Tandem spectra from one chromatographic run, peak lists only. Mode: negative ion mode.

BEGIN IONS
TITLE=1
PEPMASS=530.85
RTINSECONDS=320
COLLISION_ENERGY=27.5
253.16 100
254.16 17
303.17 2
END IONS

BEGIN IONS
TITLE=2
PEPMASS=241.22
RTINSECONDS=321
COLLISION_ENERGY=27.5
241.17 100
223.10 7
165.24 2
183.72 2
196.17 1
224.17 1
END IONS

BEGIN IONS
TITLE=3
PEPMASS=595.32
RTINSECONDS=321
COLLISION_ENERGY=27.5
279.25 100
415.21 71
315.08 50
240.99 40
280.29 18
416.29 13
223.06 4
316.07 3
END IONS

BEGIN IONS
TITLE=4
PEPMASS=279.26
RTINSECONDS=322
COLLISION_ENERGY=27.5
261.28 100
262.47 16
279.31 8
83.09 3
259.43 2
END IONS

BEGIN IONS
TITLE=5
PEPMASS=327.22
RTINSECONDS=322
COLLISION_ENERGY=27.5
283.20 100
191.06 9
229.22 3
END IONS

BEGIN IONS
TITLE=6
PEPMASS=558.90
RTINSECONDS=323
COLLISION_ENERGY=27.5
427.43 100
428.43 8
279.26 8
540.80 4
457.37 3
486.37 2
END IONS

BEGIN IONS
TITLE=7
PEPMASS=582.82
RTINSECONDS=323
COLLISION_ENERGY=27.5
279.15 100
280.30 13
END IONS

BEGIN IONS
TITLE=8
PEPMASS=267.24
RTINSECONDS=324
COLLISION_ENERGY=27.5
267.33 100
249.32 68
250.32 10
168.25 2
96.85 2
END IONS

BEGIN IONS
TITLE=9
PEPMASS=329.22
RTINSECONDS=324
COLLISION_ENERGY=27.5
285.18 100
231.20 8
311.15 6
251.26 3
286.25 3
END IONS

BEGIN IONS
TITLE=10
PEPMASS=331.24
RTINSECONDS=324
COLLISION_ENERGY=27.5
286.32 100
313.28 58
314.41 13
287.28 9
285.48 9
312.34 6
232.25 5
331.36 3
231.26 3
252.26 2
END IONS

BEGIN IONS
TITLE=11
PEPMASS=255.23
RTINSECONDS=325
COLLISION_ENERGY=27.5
255.14 100
237.14 15
238.22 1
END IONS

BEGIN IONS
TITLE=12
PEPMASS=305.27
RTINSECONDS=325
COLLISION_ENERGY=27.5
261.27 100
287.29 29
262.39 7
288.35 5
303.23 5
285.21 5
207.21 4
233.21 3
END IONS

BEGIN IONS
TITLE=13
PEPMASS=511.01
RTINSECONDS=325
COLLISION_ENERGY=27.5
255.27 100
283.26 83
496.65 54
227.11 45
423.38 43
308.44 41
480.21 34
479.46 28
492.61 26
310.52 25
END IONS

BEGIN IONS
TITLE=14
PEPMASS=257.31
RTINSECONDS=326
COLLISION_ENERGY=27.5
257.25 100
238.25 51
239.18 13
237.09 5
213.06 2
END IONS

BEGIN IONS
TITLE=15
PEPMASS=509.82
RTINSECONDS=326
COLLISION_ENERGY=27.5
281.17 100
282.38 75
478.34 62
308.40 35
508.23 20
207.22 16
491.61 15
269.41 13
283.37 12
492.55 12
END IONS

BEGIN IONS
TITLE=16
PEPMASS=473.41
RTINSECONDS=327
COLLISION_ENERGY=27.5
473.34 100
457.25 68
205.13 61
458.28 58
267.11 14
443.29 12
206.19 10
459.33 10
444.34 3
416.31 3
END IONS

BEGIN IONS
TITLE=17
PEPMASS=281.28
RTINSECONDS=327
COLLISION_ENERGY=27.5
263.26 100
281.31 82
264.24 28
261.31 5
96.93 5
149.27 3
245.11 3
83.06 2
END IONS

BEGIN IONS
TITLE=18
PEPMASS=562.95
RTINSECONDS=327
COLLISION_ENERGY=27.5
325.43 100
297.25 71
429.43 42
532.32 27
519.45 25
515.71 23
336.31 22
430.47 19
282.46 17
545.84 17
END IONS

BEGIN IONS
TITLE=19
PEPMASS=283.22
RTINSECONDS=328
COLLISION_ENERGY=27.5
264.12 100
283.16 16
265.14 16
246.25 13
262.50 6
83.22 4
98.08 3
237.25 2
END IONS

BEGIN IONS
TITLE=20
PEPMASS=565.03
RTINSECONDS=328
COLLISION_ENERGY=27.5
281.20 100
282.24 22
END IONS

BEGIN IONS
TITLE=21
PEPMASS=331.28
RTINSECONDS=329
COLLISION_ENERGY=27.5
313.28 100
287.28 21
314.25 21
331.21 4
233.19 4
288.39 2
END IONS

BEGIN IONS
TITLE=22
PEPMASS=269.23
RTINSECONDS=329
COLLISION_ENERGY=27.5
269.20 100
251.23 27
252.18 6
204.94 1
END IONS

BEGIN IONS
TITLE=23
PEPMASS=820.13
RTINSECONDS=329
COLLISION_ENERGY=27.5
699.43 100
758.63 39
673.42 21
700.36 16
743.37 16
757.95 8
671.55 8
672.68 3
419.22 2
744.59 2
END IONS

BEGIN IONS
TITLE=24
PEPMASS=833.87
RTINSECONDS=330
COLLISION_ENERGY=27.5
700.62 100
742.70 96
553.35 67
391.20 38
699.78 37
743.60 35
701.60 34
255.24 27
741.92 27
552.37 24
END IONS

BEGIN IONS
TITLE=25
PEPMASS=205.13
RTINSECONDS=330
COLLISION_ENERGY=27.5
205.13 100
189.17 4
190.24 1
END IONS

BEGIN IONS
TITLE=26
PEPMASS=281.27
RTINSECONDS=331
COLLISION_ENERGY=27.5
263.22 100
281.31 35
264.28 25
262.52 6
253.15 3
152.16 2
97.06 2
245.04 2
END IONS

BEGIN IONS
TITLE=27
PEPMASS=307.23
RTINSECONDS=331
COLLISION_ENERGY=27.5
289.14 100
290.22 20
287.28 8
271.23 2
307.17 2
END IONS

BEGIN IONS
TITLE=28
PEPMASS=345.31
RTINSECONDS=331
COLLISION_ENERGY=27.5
313.24 100
314.32 24
331.23 5
327.35 3
END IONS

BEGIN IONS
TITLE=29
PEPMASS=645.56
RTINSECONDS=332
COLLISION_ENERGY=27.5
627.54 100
628.65 51
361.17 43
283.25 26
253.11 8
391.34 6
583.75 5
362.26 5
281.27 4
284.14 4
END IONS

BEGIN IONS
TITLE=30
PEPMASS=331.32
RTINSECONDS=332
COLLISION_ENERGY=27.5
313.29 100
314.31 16
331.26 3
END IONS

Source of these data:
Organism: Rattus norvegicus
Instrument: Thermo Q Exactive Orbitrap
Material: brain tissue
Method: negative mode, reversed phase C18-PFP
Sample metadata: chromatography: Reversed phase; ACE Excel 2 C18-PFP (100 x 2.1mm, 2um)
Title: Cocaine administration and withdrawal
